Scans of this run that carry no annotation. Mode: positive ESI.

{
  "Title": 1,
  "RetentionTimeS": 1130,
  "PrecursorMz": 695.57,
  "ms2": [[234.060, 31], [422.683, 20], [423.838, 14], [435.107, 18], [552.444, 16], [580.132, 14], [581.990, 24], [598.409, 23], [600.508, 22], [613.055, 100], [614.908, 19], [624.046, 22], [635.997, 26], [636.891, 20], [649.092, 44], [659.333, 22], [676.245, 34], [677.327, 87]]
}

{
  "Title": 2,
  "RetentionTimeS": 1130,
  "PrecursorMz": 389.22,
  "ms2": [[135.021, 8], [151.051, 39], [169.126, 35], [231.939, 49], [265.067, 4], [265.958, 24], [290.150, 7], [292.274, 100]]
}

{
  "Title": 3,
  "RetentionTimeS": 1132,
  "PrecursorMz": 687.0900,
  "ms2": [[514.035, 5], [515.085, 10], [525.089, 9], [526.017, 17], [527.037, 28], [558.943, 19], [559.940, 52], [560.935, 100], [585.967, 4], [586.920, 18], [587.945, 32], [641.103, 8]]
}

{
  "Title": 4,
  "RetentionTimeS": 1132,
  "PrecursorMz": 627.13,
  "ms2": [[452.967, 14], [453.965, 23], [455.096, 4], [480.785, 9], [481.803, 26], [498.250, 13], [499.177, 69], [500.038, 100], [501.005, 14], [579.392, 5], [580.048, 17], [607.893, 13]]
}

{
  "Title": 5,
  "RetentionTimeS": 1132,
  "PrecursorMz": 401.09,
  "ms2": [[148.867, 14], [200.824, 18], [218.130, 16], [236.203, 22], [243.945, 13], [260.056, 14], [260.957, 13], [274.006, 21], [311.164, 18], [323.385, 14], [328.895, 19], [341.210, 100], [355.171, 34], [368.841, 21], [372.386, 46], [382.306, 62], [383.325, 61], [385.353, 22]]
}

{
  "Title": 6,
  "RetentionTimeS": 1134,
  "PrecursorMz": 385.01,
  "ms2": [[135.920, 10], [178.065, 14], [192.084, 11], [204.929, 14], [254.111, 15], [258.974, 17], [264.208, 13], [265.157, 12], [288.142, 100], [325.089, 33], [341.367, 15], [349.216, 15], [356.316, 6], [366.173, 13], [366.787, 19], [375.251, 12], [382.265, 10], [383.199, 21]]
}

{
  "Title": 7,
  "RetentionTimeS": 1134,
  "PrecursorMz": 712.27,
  "ms2": [[365.247, 7], [418.834, 10], [474.483, 5], [511.115, 6], [582.880, 7], [601.243, 7], [641.402, 7], [645.302, 7], [657.988, 18], [667.403, 13], [675.781, 20], [676.445, 14], [680.037, 7], [685.152, 6], [693.043, 35], [693.797, 61], [694.444, 100], [704.408, 7]]
}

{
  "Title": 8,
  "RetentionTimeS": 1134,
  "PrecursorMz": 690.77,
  "ms2": [[426.931, 8], [550.395, 8], [551.103, 20], [562.836, 5], [563.981, 13], [610.119, 13], [610.857, 100]]
}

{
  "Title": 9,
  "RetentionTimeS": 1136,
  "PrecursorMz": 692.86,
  "ms2": [[426.913, 8], [550.320, 6], [550.959, 22], [552.009, 4], [610.266, 14], [610.964, 100], [611.955, 27]]
}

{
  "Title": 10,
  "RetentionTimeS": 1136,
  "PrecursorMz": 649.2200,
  "ms2": [[504.290, 11], [505.150, 17], [546.952, 5], [548.170, 48], [549.073, 100], [550.045, 25], [601.436, 4], [602.193, 6], [611.080, 6]]
}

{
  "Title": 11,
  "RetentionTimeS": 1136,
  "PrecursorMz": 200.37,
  "ms2": [[70.937, 5], [74.085, 14], [88.019, 100], [102.114, 86], [116.096, 36], [130.113, 11], [144.111, 6]]
}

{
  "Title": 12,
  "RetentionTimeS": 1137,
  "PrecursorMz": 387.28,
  "ms2": [[151.094, 22], [168.958, 26], [231.951, 28], [265.857, 15], [290.219, 100]]
}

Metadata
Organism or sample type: Hyalidium penicilliforme
Instrument: LTQ Advantage Max spectrometer
Method: LTQ Advantage Max
Project: Cyanobacteria, Hyalidium penicilliforme
